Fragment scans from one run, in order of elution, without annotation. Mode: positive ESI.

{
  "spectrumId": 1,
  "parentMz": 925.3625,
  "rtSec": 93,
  "mass": [138.053, 160.042, 168.062, 174.060, 186.077, 204.086, 217.118, 274.092, 279.116, 292.102, 306.167, 307.112, 324.138, 325.137, 368.127, 495.181, 534.276, 657.236],
  "i": [13, 16, 13, 16, 14, 23, 11, 39, 14, 30, 18, 40, 100, 23, 24, 20, 64, 12]
}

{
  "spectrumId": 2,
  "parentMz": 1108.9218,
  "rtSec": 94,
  "mass": [126.052, 138.053, 174.059, 204.085, 229.115, 274.089, 292.104, 307.110, 324.139, 325.144, 366.140, 368.126, 495.180, 516.259, 534.276, 535.271, 536.287, 1028.374],
  "i": [11, 18, 12, 41, 11, 25, 28, 25, 100, 28, 20, 36, 15, 11, 25, 14, 13, 11]
}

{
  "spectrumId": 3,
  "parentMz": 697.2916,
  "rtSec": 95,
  "mass": [126.055, 138.055, 167.035, 179.035, 186.076, 197.044, 204.086, 214.071, 215.057, 228.131, 247.113, 248.114, 256.084, 274.091, 275.091, 292.103, 428.254, 449.207],
  "i": [32, 21, 54, 27, 25, 32, 58, 18, 20, 26, 18, 18, 27, 100, 20, 27, 20, 18]
}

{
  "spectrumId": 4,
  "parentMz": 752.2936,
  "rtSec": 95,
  "mass": [106.067, 121.025, 167.035, 168.067, 179.035, 197.043, 198.051, 204.087, 232.083, 256.080, 274.091, 275.091, 292.103, 399.184, 476.128, 534.278, 556.260, 679.366],
  "i": [19, 22, 36, 18, 29, 61, 32, 49, 20, 23, 100, 26, 33, 31, 21, 19, 20, 20]
}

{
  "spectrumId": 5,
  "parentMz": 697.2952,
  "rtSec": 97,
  "mass": [121.026, 126.054, 138.055, 167.034, 168.066, 179.034, 186.078, 197.044, 204.088, 215.053, 219.136, 228.133, 232.081, 274.093, 275.095, 292.104, 428.248, 446.260],
  "i": [15, 15, 15, 29, 15, 11, 12, 26, 20, 13, 17, 12, 10, 100, 11, 15, 11, 12]
}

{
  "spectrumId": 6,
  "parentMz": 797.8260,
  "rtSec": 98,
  "mass": [126.054, 138.057, 167.034, 179.034, 186.077, 196.061, 204.086, 214.072, 256.084, 274.092, 275.096, 292.101, 316.104, 399.188, 417.197, 498.256, 516.259, 605.311],
  "i": [14, 20, 19, 28, 15, 13, 23, 16, 13, 100, 14, 24, 40, 15, 14, 16, 15, 28]
}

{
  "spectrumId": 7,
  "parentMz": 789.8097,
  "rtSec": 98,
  "mass": [121.027, 138.055, 151.040, 167.035, 179.036, 186.076, 197.045, 204.087, 227.104, 256.082, 274.092, 275.097, 292.103, 344.181, 431.211, 613.287, 631.292, 632.296],
  "i": [15, 10, 11, 22, 19, 9, 24, 21, 20, 13, 100, 12, 32, 62, 9, 10, 32, 15]
}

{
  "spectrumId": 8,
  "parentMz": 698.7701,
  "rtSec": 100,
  "mass": [121.028, 126.055, 167.034, 179.035, 185.094, 186.077, 197.045, 204.087, 214.072, 228.134, 247.112, 256.083, 274.092, 275.096, 292.102, 316.133, 446.260, 449.207],
  "i": [26, 13, 22, 24, 21, 21, 37, 26, 18, 11, 12, 14, 100, 12, 42, 23, 20, 16]
}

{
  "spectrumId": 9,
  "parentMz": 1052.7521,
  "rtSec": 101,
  "mass": [121.028, 126.055, 138.054, 144.066, 167.034, 179.035, 186.076, 197.046, 204.087, 214.072, 215.057, 256.081, 274.092, 275.096, 292.102, 366.140, 495.180, 530.287],
  "i": [7, 13, 8, 6, 15, 6, 17, 17, 40, 7, 6, 10, 100, 11, 40, 11, 10, 7]
}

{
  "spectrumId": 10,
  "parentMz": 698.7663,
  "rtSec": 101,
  "mass": [104.052, 121.029, 167.034, 179.034, 185.092, 186.077, 197.045, 203.104, 204.087, 215.056, 247.111, 256.082, 274.093, 275.095, 292.103, 316.133, 446.260, 449.205],
  "i": [12, 15, 25, 9, 12, 16, 27, 11, 23, 11, 18, 13, 100, 12, 25, 21, 10, 19]
}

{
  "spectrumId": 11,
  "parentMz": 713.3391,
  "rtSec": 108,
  "mass": [121.029, 126.055, 144.065, 167.035, 168.066, 179.033, 183.150, 186.076, 196.060, 197.046, 204.088, 211.145, 232.083, 274.092, 292.101, 308.197, 350.118, 656.359],
  "i": [22, 40, 26, 32, 19, 19, 29, 45, 20, 42, 48, 21, 20, 100, 26, 24, 25, 51]
}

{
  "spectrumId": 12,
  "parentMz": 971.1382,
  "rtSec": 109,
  "mass": [100.112, 106.065, 160.043, 174.055, 191.082, 192.048, 211.072, 305.095, 333.090, 350.116, 351.119, 622.028, 623.031],
  "i": [2, 23, 13, 16, 2, 19, 3, 2, 3, 30, 6, 100, 17]
}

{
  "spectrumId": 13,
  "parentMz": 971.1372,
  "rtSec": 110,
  "mass": [106.065, 107.068, 160.043, 164.054, 174.055, 192.048, 193.052, 211.073, 274.094, 305.096, 333.090, 350.117, 351.119, 622.029, 623.031, 624.035],
  "i": [28, 2, 16, 2, 15, 20, 3, 3, 2, 3, 3, 37, 5, 100, 13, 3]
}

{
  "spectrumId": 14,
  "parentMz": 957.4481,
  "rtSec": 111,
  "mass": [126.055, 167.034, 168.067, 179.034, 186.077, 197.045, 204.088, 214.071, 215.057, 215.140, 232.083, 256.083, 274.092, 275.094, 292.103, 366.138, 751.436, 752.439],
  "i": [7, 23, 5, 9, 12, 15, 22, 7, 6, 9, 5, 8, 100, 12, 39, 6, 8, 5]
}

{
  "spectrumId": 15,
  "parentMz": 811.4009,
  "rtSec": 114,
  "mass": [121.028, 126.055, 138.055, 144.066, 167.035, 168.066, 183.149, 186.077, 196.062, 197.045, 204.087, 211.145, 215.140, 256.082, 274.093, 292.103, 308.196, 751.436],
  "i": [16, 46, 28, 22, 41, 16, 17, 44, 16, 30, 62, 22, 28, 18, 100, 28, 16, 20]
}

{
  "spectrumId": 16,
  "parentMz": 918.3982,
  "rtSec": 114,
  "mass": [138.054, 167.034, 179.036, 186.076, 197.045, 204.087, 213.125, 231.099, 232.080, 256.082, 274.092, 275.094, 292.103, 294.183, 545.292, 546.290, 888.469, 889.462],
  "i": [14, 18, 11, 10, 18, 36, 12, 9, 10, 16, 100, 12, 42, 9, 45, 11, 27, 11]
}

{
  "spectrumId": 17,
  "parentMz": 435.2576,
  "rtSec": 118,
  "mass": [106.064, 119.049, 129.137, 146.162, 147.044, 160.043, 174.058, 175.120, 181.051, 185.165, 203.118, 204.103, 213.128, 221.128, 227.103, 255.114, 275.174, 292.202],
  "i": [12, 11, 12, 6, 100, 7, 8, 6, 8, 10, 10, 87, 7, 8, 7, 7, 39, 44]
}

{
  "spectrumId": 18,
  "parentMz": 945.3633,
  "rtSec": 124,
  "mass": [126.021, 160.043, 161.046, 162.038, 191.083, 337.250, 338.254, 350.116, 351.117, 352.114, 462.266, 463.268, 464.266, 480.277, 481.281, 498.286, 499.290, 516.298],
  "i": [3, 100, 9, 4, 10, 9, 3, 64, 8, 3, 42, 13, 3, 20, 7, 14, 3, 3]
}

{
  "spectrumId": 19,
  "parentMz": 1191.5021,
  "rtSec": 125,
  "mass": [337.253, 462.267, 463.269, 464.264, 480.277, 481.279, 482.278, 498.288, 499.291, 500.291, 516.297, 517.300, 1013.579, 1014.583, 1031.588, 1032.595, 1111.545, 1112.550],
  "i": [18, 100, 26, 7, 75, 29, 8, 55, 19, 6, 20, 4, 13, 8, 13, 7, 8, 4]
}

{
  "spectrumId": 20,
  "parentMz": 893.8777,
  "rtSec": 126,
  "mass": [126.023, 227.144, 301.117, 319.245, 337.255, 338.253, 351.237, 354.173, 403.182, 462.267, 463.268, 464.266, 476.247, 480.275, 481.280, 482.280, 494.249, 498.286],
  "i": [10, 11, 12, 9, 36, 8, 6, 8, 6, 100, 28, 7, 17, 69, 22, 11, 8, 18]
}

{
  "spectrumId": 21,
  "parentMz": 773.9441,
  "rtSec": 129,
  "mass": [126.022, 159.117, 161.133, 208.064, 319.241, 337.253, 338.255, 355.263, 356.266, 450.266, 462.266, 463.270, 464.267, 480.277, 481.280, 482.278, 498.287, 499.290],
  "i": [47, 5, 5, 4, 6, 23, 6, 15, 4, 4, 46, 15, 5, 100, 23, 6, 10, 4]
}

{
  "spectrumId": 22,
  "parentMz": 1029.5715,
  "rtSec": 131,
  "mass": [126.022, 335.237, 353.246, 354.249, 371.257, 460.250, 462.267, 463.268, 478.260, 479.265, 480.276, 481.277, 496.272, 497.274, 498.279, 514.281, 515.284, 516.289],
  "i": [41, 14, 23, 6, 9, 16, 40, 14, 90, 26, 56, 17, 100, 33, 17, 24, 7, 7]
}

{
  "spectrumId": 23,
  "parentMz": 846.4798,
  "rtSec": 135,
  "mass": [126.022, 208.063, 227.145, 267.174, 285.184, 313.178, 319.240, 331.188, 337.252, 338.254, 352.157, 462.266, 463.270, 464.270, 480.276, 481.279, 498.287, 516.298],
  "i": [7, 4, 4, 12, 6, 4, 7, 8, 32, 6, 4, 100, 31, 10, 27, 10, 9, 4]
}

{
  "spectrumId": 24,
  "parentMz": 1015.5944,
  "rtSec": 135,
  "mass": [126.021, 227.141, 319.242, 337.252, 338.256, 462.266, 463.269, 464.269, 480.276, 481.280, 482.279, 496.270, 498.286, 499.286, 500.291, 516.296, 517.297],
  "i": [3, 3, 4, 27, 9, 100, 40, 15, 52, 19, 4, 2, 28, 6, 4, 8, 3]
}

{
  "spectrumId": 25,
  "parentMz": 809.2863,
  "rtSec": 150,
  "mass": [190.090, 255.113, 284.109, 285.123, 286.133, 299.139, 300.143, 301.116, 315.131, 315.191, 317.113, 411.152, 412.157, 515.226, 585.176, 587.185, 603.173, 809.287],
  "i": [6, 15, 8, 6, 8, 100, 24, 15, 6, 6, 12, 8, 7, 6, 8, 8, 10, 56]
}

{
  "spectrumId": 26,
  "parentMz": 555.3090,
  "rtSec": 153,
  "mass": [105.069, 119.084, 122.025, 126.022, 130.048, 133.102, 135.116, 144.101, 147.114, 159.119, 183.065, 183.122, 189.163, 203.181, 321.260, 333.203, 393.280, 555.309],
  "i": [18, 21, 19, 26, 30, 30, 19, 30, 18, 22, 16, 17, 18, 16, 16, 29, 21, 100]
}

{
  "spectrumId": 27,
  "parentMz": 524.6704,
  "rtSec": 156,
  "mass": [106.064, 114.037, 146.062, 160.043, 161.046, 163.086, 165.091, 173.072, 189.068, 191.083, 201.067, 213.066, 214.068, 217.063, 241.060, 259.072, 333.090, 334.091],
  "i": [40, 44, 7, 100, 16, 13, 12, 17, 7, 17, 42, 17, 7, 10, 9, 23, 42, 11]
}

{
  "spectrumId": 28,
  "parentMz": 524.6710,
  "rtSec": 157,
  "mass": [106.065, 107.069, 114.037, 145.100, 160.043, 163.087, 173.072, 191.082, 201.067, 203.080, 208.107, 213.066, 217.061, 259.073, 333.091, 334.089, 411.289, 425.304],
  "i": [48, 10, 38, 12, 100, 13, 19, 11, 44, 10, 9, 19, 13, 28, 36, 14, 18, 10]
}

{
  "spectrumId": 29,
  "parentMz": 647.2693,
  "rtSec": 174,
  "mass": [115.039, 190.087, 205.098, 255.113, 273.124, 286.131, 287.138, 299.139, 300.144, 301.118, 301.149, 326.126, 327.133, 329.149, 441.165, 442.167, 443.179, 647.268],
  "i": [5, 7, 6, 13, 5, 6, 6, 100, 17, 9, 6, 5, 10, 5, 15, 5, 13, 27]
}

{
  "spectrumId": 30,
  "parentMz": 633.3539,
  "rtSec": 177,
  "mass": [85.028, 93.072, 105.070, 117.070, 122.027, 123.116, 130.050, 131.085, 135.116, 143.086, 144.102, 145.104, 157.102, 159.117, 165.091, 183.118, 185.130, 633.355],
  "i": [31, 18, 25, 23, 17, 25, 37, 21, 28, 39, 45, 41, 20, 16, 19, 18, 19, 100]
}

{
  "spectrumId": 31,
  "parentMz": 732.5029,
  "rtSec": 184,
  "mass": [184.075, 221.221, 252.266, 264.273, 265.255, 282.280, 283.285, 285.249, 300.290, 301.293, 302.298, 317.215, 318.300, 319.303, 320.305],
  "i": [4, 2, 2, 2, 2, 15, 5, 2, 27, 6, 3, 3, 100, 16, 3]
}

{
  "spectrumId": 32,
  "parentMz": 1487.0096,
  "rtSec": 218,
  "mass": [104.107, 184.074, 478.331, 496.340, 497.344, 498.349, 510.357, 599.438, 991.671, 992.674, 993.679],
  "i": [11, 17, 4, 100, 31, 6, 3, 4, 43, 22, 8]
}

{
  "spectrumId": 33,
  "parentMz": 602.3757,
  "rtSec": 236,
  "mass": [143.075, 156.049, 162.998, 165.091, 181.011, 199.022, 200.027, 217.032, 229.158, 240.095, 341.305, 342.302, 425.338, 426.345, 427.337, 467.349, 485.271, 602.377],
  "i": [4, 9, 13, 7, 17, 80, 6, 61, 6, 5, 12, 5, 100, 16, 5, 8, 5, 26]
}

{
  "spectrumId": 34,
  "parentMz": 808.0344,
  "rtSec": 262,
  "mass": [104.106, 105.107, 146.982, 184.074, 187.155, 240.105, 341.303, 487.279, 488.284, 489.280, 490.296, 538.392, 543.350, 546.351, 547.355, 548.358, 626.515, 806.483],
  "i": [44, 7, 17, 18, 3, 4, 8, 100, 26, 5, 6, 4, 5, 71, 18, 8, 4, 4]
}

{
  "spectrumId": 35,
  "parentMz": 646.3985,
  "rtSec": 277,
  "mass": [165.091, 166.094, 187.072, 199.022, 468.354, 469.365, 470.367, 471.370, 472.372, 627.388, 646.399],
  "i": [5, 2, 2, 14, 4, 100, 46, 7, 2, 5, 6]
}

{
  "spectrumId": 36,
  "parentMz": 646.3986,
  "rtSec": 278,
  "mass": [165.092, 181.011, 199.022, 469.365, 470.368, 471.371, 627.388, 628.386, 646.398],
  "i": [3, 3, 13, 100, 31, 7, 2, 2, 4]
}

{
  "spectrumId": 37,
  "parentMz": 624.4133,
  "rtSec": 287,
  "mass": [165.092, 166.094, 331.955, 351.958, 393.973, 413.980, 415.972, 455.989, 475.993, 477.989, 540.006, 541.008, 558.016, 622.029],
  "i": [33, 6, 3, 2, 3, 4, 4, 4, 4, 6, 16, 3, 5, 100]
}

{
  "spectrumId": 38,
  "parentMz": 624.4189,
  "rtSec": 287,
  "mass": [165.092, 166.095, 331.956, 349.966, 351.962, 393.970, 413.976, 415.973, 455.990, 475.994, 477.989, 540.006, 541.009, 558.014, 622.029],
  "i": [54, 8, 2, 2, 2, 3, 3, 3, 4, 4, 5, 17, 4, 6, 100]
}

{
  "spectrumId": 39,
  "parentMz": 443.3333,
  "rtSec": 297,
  "mass": [121.100, 123.078, 137.094, 138.136, 144.094, 148.000, 156.103, 158.039, 159.125, 165.092, 166.098, 188.102, 201.166, 231.215, 261.128, 373.814, 443.333],
  "i": [3, 3, 2, 3, 3, 3, 3, 3, 3, 14, 2, 3, 3, 3, 4, 3, 100]
}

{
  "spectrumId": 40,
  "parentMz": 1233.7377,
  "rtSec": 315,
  "mass": [96.042, 105.116, 126.059, 138.052, 144.067, 168.070, 186.076, 204.087, 205.094, 278.178, 366.139, 367.144, 480.104, 526.478, 544.490, 546.496, 796.572, 1060.680],
  "i": [8, 7, 8, 7, 7, 8, 73, 88, 13, 7, 100, 17, 8, 7, 13, 7, 7, 7]
}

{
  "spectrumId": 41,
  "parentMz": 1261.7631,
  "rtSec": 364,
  "mass": [126.056, 138.055, 144.066, 168.065, 186.077, 187.079, 204.088, 205.090, 366.140, 367.144, 368.146, 554.511, 572.524, 573.528],
  "i": [4, 9, 3, 3, 35, 3, 66, 6, 100, 23, 5, 4, 5, 2]
}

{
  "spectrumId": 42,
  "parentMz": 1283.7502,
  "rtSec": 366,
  "mass": [80.049, 104.105, 126.053, 183.105, 186.075, 204.087, 206.082, 208.056, 235.116, 366.136, 367.144, 771.493, 828.487, 828.565, 977.514, 1116.397, 1283.749],
  "i": [8, 8, 6, 11, 7, 11, 7, 7, 7, 21, 23, 5, 6, 4, 7, 7, 100]
}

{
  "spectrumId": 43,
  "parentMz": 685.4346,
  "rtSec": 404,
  "mass": [75.925, 184.071, 187.155, 190.903, 233.172, 239.098, 265.246, 282.276, 284.296, 300.288, 328.328, 343.226, 359.015, 430.245, 552.328, 553.338, 609.395, 685.435],
  "i": [7, 6, 6, 6, 6, 5, 6, 6, 6, 7, 6, 5, 5, 6, 8, 6, 6, 100]
}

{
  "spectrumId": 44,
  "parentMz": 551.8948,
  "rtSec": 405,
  "mass": [89.055, 133.082, 159.138, 177.114, 221.153, 223.067, 247.195, 279.236, 298.367, 303.146, 311.223, 333.194, 360.278, 377.151, 445.323, 466.308, 481.265, 518.512],
  "i": [37, 65, 31, 100, 32, 35, 36, 33, 34, 36, 31, 42, 31, 33, 36, 31, 28, 36]
}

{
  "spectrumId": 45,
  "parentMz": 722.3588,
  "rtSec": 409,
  "mass": [93.070, 111.042, 120.090, 134.070, 141.124, 173.157, 184.074, 185.078, 223.025, 266.285, 301.118, 311.317, 344.223, 347.215, 361.279, 545.401, 687.002, 722.360],
  "i": [8, 6, 10, 6, 7, 7, 64, 13, 7, 6, 6, 6, 6, 6, 6, 6, 8, 100]
}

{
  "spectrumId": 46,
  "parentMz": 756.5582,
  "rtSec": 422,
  "mass": [95.083, 125.002, 133.101, 146.982, 165.094, 184.040, 184.074, 185.076, 237.222, 330.295, 502.321, 550.480, 571.475, 691.368, 695.461, 752.779, 754.528, 756.558],
  "i": [3, 5, 3, 7, 3, 3, 66, 3, 3, 3, 3, 3, 3, 3, 3, 3, 4, 100]
}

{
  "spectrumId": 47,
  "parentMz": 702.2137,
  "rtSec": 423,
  "mass": [167.057, 184.074, 223.065, 225.044, 281.052, 285.010, 299.063, 300.065, 303.019, 341.018, 355.070, 356.071, 357.067, 359.029, 360.030, 371.101, 373.082, 429.089],
  "i": [14, 26, 58, 26, 13, 30, 61, 22, 15, 12, 100, 40, 16, 63, 15, 21, 15, 15]
}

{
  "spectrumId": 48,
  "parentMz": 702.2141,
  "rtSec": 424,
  "mass": [167.056, 184.075, 223.066, 225.044, 281.052, 282.052, 285.010, 297.080, 299.063, 301.059, 303.021, 355.069, 356.070, 359.028, 360.030, 371.101, 373.079, 429.091],
  "i": [23, 50, 37, 27, 21, 16, 27, 16, 56, 18, 28, 100, 23, 46, 19, 18, 16, 26]
}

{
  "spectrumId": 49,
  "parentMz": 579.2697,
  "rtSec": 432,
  "mass": [142.939, 143.944, 144.949, 160.953, 164.921, 166.924, 182.930, 204.143, 261.144, 310.121, 511.287, 576.274],
  "i": [45, 9, 9, 10, 100, 16, 6, 7, 7, 7, 5, 7]
}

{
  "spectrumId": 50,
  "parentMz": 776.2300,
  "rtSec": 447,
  "mass": [167.057, 184.073, 223.064, 224.065, 225.048, 285.010, 299.061, 300.063, 355.071, 356.071, 357.068, 359.029, 360.027, 371.101, 372.104, 373.084, 415.036, 429.087],
  "i": [20, 14, 40, 14, 21, 28, 55, 22, 100, 26, 16, 56, 21, 27, 20, 22, 16, 20]
}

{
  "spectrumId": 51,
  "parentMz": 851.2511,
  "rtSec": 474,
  "mass": [167.055, 223.065, 225.043, 281.056, 297.080, 299.060, 300.062, 341.014, 355.070, 356.066, 357.072, 359.028, 360.031, 371.101, 373.089, 374.082, 429.086, 446.113],
  "i": [33, 64, 17, 26, 28, 61, 20, 27, 100, 29, 29, 57, 33, 29, 20, 21, 39, 20]
}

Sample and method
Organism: Mus musculus
Mass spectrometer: impact
Study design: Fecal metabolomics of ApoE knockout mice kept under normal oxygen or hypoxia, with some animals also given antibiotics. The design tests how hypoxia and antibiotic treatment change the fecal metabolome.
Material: feces
Genotype: ApoE knockout
Data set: ApoE-Knockout Mice Hypoxia Antibiotics
Keywords: Fecal, Mouse, Hypoxia
